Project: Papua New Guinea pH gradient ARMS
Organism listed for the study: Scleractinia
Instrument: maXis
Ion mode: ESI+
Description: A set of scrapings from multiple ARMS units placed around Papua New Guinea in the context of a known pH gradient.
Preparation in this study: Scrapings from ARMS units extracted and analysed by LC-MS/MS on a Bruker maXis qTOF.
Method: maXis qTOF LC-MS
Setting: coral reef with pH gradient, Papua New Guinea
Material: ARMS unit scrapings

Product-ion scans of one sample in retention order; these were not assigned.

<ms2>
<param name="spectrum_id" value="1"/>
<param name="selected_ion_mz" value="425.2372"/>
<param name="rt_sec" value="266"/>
<mz_array>128.0595 165.0498 174.0648 192.0822 228.0838 242.9315 249.9296 261.1043 265.1855 276.0050 278.9489 283.1448 283.1930 284.1412 285.1422 296.1537 302.8927 311.1786 341.1848 343.1913 389.2106 403.1913</mz_array>
<intensity_array>12 11 11 20 11 13 11 11 11 12 11 100 11 22 13 17 12 28 41 20 11 13</intensity_array>
</ms2>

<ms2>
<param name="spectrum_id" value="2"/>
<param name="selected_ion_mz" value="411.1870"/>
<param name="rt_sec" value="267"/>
<mz_array>117.9654 125.0594 155.0057 165.0509 179.0670 197.1545 204.0661 219.0894 220.1026 233.1275 234.1925 245.1270 249.0493 257.1227 263.1376 264.1347 275.1389 276.1379 330.1209 348.1069 349.2144 409.2310</mz_array>
<intensity_array>18 19 17 49 39 19 21 19 20 42 18 48 21 18 44 18 100 54 20 20 19 18</intensity_array>
</ms2>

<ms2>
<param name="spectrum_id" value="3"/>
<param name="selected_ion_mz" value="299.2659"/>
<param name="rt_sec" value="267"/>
<mz_array>95.0878 100.0765 100.0987 121.9959 126.0137 128.0710 130.0694 131.0859 142.0871 143.0880 155.0825 166.0688 188.0912 214.8812 222.9522 254.2077 255.0811 263.1153 272.9747 275.0304 299.2629</mz_array>
<intensity_array>18 49 6 14 6 100 13 7 47 14 12 22 27 17 19 17 9 8 12 18 16</intensity_array>
</ms2>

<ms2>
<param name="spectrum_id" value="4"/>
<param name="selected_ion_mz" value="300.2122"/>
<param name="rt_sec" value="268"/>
<mz_array>94.0660 100.0782 101.0808 101.9531 111.1186 128.0709 129.0742 136.9282 141.0150 141.9406 142.0862 143.0895 147.1252 169.0677 175.0851 186.9481 204.9286 208.9683 229.0347 233.0824 236.9173 262.0351</mz_array>
<intensity_array>11 18 10 11 13 100 25 12 13 11 25 12 11 13 12 11 11 11 12 10 10 10</intensity_array>
</ms2>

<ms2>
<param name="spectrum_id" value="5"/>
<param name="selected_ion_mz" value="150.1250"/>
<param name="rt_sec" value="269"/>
<mz_array>78.0145 91.0555 93.0727 94.0680 103.0553 106.0056 108.0781 117.0638 118.0629 120.0805 121.0815 121.0988 122.0929 133.0967 134.0963 135.1037 136.1060 136.1400 136.9749 148.1167 150.1256</mz_array>
<intensity_array>4 3 3 3 4 3 3 4 2 19 5 4 4 4 61 100 23 2 3 3 15</intensity_array>
</ms2>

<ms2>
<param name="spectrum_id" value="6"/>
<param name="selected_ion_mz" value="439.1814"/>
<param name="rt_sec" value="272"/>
<mz_array>86.0232 173.1392 179.0699 180.0687 194.0872 206.0806 207.0824 213.0938 217.0672 218.0794 232.0943 255.9402 259.1058 260.1138 260.1487 261.1214 262.1245 273.1097 284.9541 351.2594 422.2415 437.2252</mz_array>
<intensity_array>6 6 11 6 7 22 8 6 6 15 10 7 26 53 11 100 17 6 6 7 7 7</intensity_array>
</ms2>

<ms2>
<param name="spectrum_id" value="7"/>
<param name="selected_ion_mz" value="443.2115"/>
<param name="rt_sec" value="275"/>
<mz_array>107.0469 161.0570 165.0531 166.0562 178.0974 185.1321 197.9184 208.0988 209.0718 220.0851 240.9442 253.1683 253.9098 277.1546 290.0158 291.1727 305.1510 324.1208 326.8784 392.9708 441.2042 443.2176</mz_array>
<intensity_array>16 18 100 33 18 17 17 31 17 18 18 19 22 34 23 18 30 17 17 16 24 88</intensity_array>
</ms2>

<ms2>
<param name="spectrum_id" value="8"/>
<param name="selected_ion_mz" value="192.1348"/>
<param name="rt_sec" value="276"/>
<mz_array>91.0551 92.0617 103.0593 106.0650 107.9445 108.9102 112.0752 116.9325 118.0644 119.0490 120.0536 126.9674 127.9200 128.9349 149.0288 149.1114 158.9706 165.1113 169.0704 175.0457</mz_array>
<intensity_array>41 10 15 7 12 10 8 12 9 100 12 12 4 4 10 8 10 8 5 10</intensity_array>
</ms2>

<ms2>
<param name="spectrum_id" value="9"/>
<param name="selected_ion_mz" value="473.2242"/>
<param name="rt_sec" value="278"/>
<mz_array>100.1129 111.0873 149.0435 153.0179 161.0679 165.0519 193.0741 195.0657 196.0695 200.9541 208.0978 222.1133 224.1142 238.1109 252.1136 276.8858 277.1553 292.1385 297.0780 316.9028 331.2328 363.1951</mz_array>
<intensity_array>12 11 10 10 14 21 11 100 12 11 10 10 11 11 11 12 14 10 10 12 14 11</intensity_array>
</ms2>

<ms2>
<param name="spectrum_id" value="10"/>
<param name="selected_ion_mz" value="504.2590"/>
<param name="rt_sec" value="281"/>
<mz_array>136.0680 170.0837 201.1232 223.0625 241.0710 252.9373 255.8863 277.1339 316.9343 332.1894 343.0684 384.0233 398.1880 406.0661 422.2257 432.7553 443.2723 455.2692 486.2503 488.3123 502.4537 504.2639</mz_array>
<intensity_array>9 7 7 6 7 6 6 7 6 7 9 8 6 7 6 6 8 7 15 7 8 100</intensity_array>
</ms2>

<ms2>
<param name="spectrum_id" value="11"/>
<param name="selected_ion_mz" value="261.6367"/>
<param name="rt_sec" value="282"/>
<mz_array>95.0898 109.0680 139.0087 143.0572 147.9205 148.0682 165.0805 178.8924 180.0148 183.1040 188.0982 197.0793 198.9529 201.0807 202.9618 207.0967 214.9310 220.9510 221.1138 229.1522 230.9483 242.1103</mz_array>
<intensity_array>90 74 87 97 69 89 85 77 81 84 76 77 97 68 98 68 94 100 100 66 71 69</intensity_array>
</ms2>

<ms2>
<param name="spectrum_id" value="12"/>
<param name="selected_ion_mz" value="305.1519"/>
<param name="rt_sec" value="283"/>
<mz_array>98.9751 109.0639 131.0883 139.0721 147.0455 149.0992 161.1333 182.0338 183.0798 187.0406 187.1468 206.0898 211.9884 222.1418 224.1337 228.0569 243.1178 245.1172 253.1334 262.9330 280.9370 293.8686</mz_array>
<intensity_array>60 81 93 66 100 62 77 79 78 86 66 67 75 79 73 95 62 78 75 93 82 60</intensity_array>
</ms2>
